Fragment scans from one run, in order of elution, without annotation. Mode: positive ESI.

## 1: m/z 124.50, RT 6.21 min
118.0858/100
58.0656/76
59.0491/27
73.0646/21
121.0279/17
59.0729/15
65.0395/13
91.0548/12
84.0814/12
56.0513/10
103.0570/10
119.0897/9
72.0808/9
70.0654/8
77.0392/8
55.0543/7
79.0564/7
93.0637/7
57.0684/6
100.0759/6
83.0628/6
109.0111/6
120.0856/6
67.0553/6
101.0568/6
80.0523/5
81.0703/5
69.0702/5

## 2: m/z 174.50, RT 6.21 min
126.0917/100
162.1123/38
98.0593/37
149.0234/34
120.0797/32
86.0949/25
133.0638/25
135.0450/22
125.1072/22
70.0643/21
157.0838/17
127.1221/17
105.0710/16
163.0397/15
163.1239/13
158.1014/13
156.0937/12
107.0490/12
127.0983/12
91.0536/11
135.0966/10
121.0894/10
164.0399/10
170.0938/10
77.0365/10
143.1143/10
152.1475/9
117.0549/9

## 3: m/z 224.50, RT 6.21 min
205.1583/100
133.0865/97
89.0604/92
85.0287/85
149.0230/71
138.0918/50
220.1823/46
177.1164/44
159.0671/44
188.0745/41
219.1787/41
173.0824/39
118.0662/33
91.0550/29
146.0585/29
160.0731/29
117.0617/27
217.1093/21
69.0701/21
203.1435/21
177.0547/20
111.1172/19
93.0692/19
209.1611/19
77.0382/18
129.0710/18
131.0824/17
163.0756/17

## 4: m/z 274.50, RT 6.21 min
149.0231/100
261.1327/84
239.1500/78
133.0855/37
253.1296/33
89.0584/25
240.1508/14
262.1354/12
177.1105/12
207.1216/11
150.0255/11
103.0372/10
235.1181/10
205.0853/9
131.0705/7
195.1236/7
254.1334/6
134.0901/6
151.0973/6
121.0273/5
241.1568/5
263.1352/5
121.0851/5
221.1027/5
147.0663/5

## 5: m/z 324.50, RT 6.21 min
321.1410/100
305.0647/69
301.1389/55
263.1470/53
319.1171/52
313.0611/50
197.9299/45
305.1462/38
317.0992/36
303.1416/33
309.1246/32
313.1897/29
175.0961/29
307.0475/28
302.2015/24
195.1167/22
303.2112/21
322.1567/21
139.0818/20
261.1241/20
87.0419/19
310.1077/19
311.2609/19
302.1239/19
111.1137/19
274.0939/18
59.0587/17
69.0667/17

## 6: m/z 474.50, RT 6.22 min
341.0210/100
445.1237/82
429.0925/48
446.1251/37
342.0209/33
447.1241/24
430.0924/23
221.0855/23
281.0527/23
451.2139/22
369.1230/22
147.0659/21
295.1053/19
343.0192/17
207.0299/16
462.1547/15
459.1785/15
450.2037/13
431.0886/12
467.1893/11
324.9922/11
453.1870/10
149.0499/9
112.8959/9
344.0174/9
463.1567/8
460.1782/8
73.0476/7

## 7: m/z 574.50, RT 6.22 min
561.2819/100
567.2986/75
553.2391/74
569.2844/72
559.2449/44
562.2608/41
261.1337/40
558.3021/36
554.3383/36
551.0515/35
560.2534/33
112.8944/31
277.1033/31
555.2069/31
559.3021/31
565.5018/28
304.7383/28
313.2732/27
572.2764/26
561.2144/26
550.3622/25
517.2614/25
313.0663/23
434.2287/22
295.1040/22
219.2061/22
572.3846/21
570.6088/21

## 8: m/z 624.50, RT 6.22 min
611.1801/100
610.1839/98
355.0673/92
612.1890/58
356.0695/28
613.1843/26
221.0863/19
357.0684/19
614.1745/15
601.2234/14
281.0464/14
295.1056/11
608.2977/11
618.3925/11
267.0055/10
617.3924/9
610.2756/8
400.9936/8
355.2785/7
603.5005/7
578.1465/7
353.1814/7
359.0658/6
613.2898/6
607.2249/6
610.3416/6
224.0808/6
358.0720/5

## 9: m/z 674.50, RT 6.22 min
429.0882/100
667.4022/79
341.0191/72
658.3867/62
655.3544/59
659.4452/54
430.0878/41
431.0912/39
668.2814/38
221.0875/37
653.4088/37
355.0713/36
297.0924/29
356.0909/28
670.3477/27
669.4194/27
275.0942/26
207.0320/24
661.2037/21
660.4393/21
564.5796/20
357.0642/20
343.0153/19
281.0583/18
433.1769/17
396.7530/17

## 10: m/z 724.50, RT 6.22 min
714.7954/100
719.2876/83
714.3307/76
706.8156/75
551.5091/73
716.3739/73
707.2534/65
708.6160/62
451.3758/58
707.5905/52
439.3768/43
715.4517/41
707.3070/41
711.3445/34
554.5711/30
722.4363/28
717.7923/27
112.8930/25
722.2905/21
720.3712/21
692.7220/20
598.5197/19
274.0863/17
265.0363/17
463.3616/17
371.1082/15
326.1624/14
714.2930/14

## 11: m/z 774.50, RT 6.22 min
758.2153/100
764.3260/65
760.2198/56
759.2119/35
761.2456/33
772.4851/31
503.1060/27
281.0222/23
753.3293/23
429.0971/22
760.3030/21
281.0574/16
754.6594/16
751.2183/16
112.8958/15
274.0990/14
320.7045/13
763.0270/13
772.6224/12
759.2441/12
768.1248/12
762.2006/12
756.4955/12
614.6440/11
509.4254/10
415.0247/9
396.9415/9
768.4163/8

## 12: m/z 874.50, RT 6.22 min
862.2873/100
688.4378/94
857.2963/84
578.5571/77
872.7061/64
746.4109/59
732.4219/58
865.8146/53
854.4126/52
265.0456/44
579.5305/43
866.6293/42
865.2994/42
864.3359/42
861.3906/42
852.7416/42
842.2966/41
806.3608/41
780.3236/40
730.4088/39
716.3959/38
114.8905/38
112.8951/38
630.4684/36
866.3175/32
866.4006/32
863.1116/31
859.5223/31

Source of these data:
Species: Homo sapiens
Acquired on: TripleTOF 5600+
Material: serum
Method: SWATH positive mode
Clinical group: NASH with hepatocellular carcinoma
Title: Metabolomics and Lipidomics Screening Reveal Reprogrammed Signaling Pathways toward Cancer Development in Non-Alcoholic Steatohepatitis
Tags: NASH, HCC, Cancer, Metabolomics
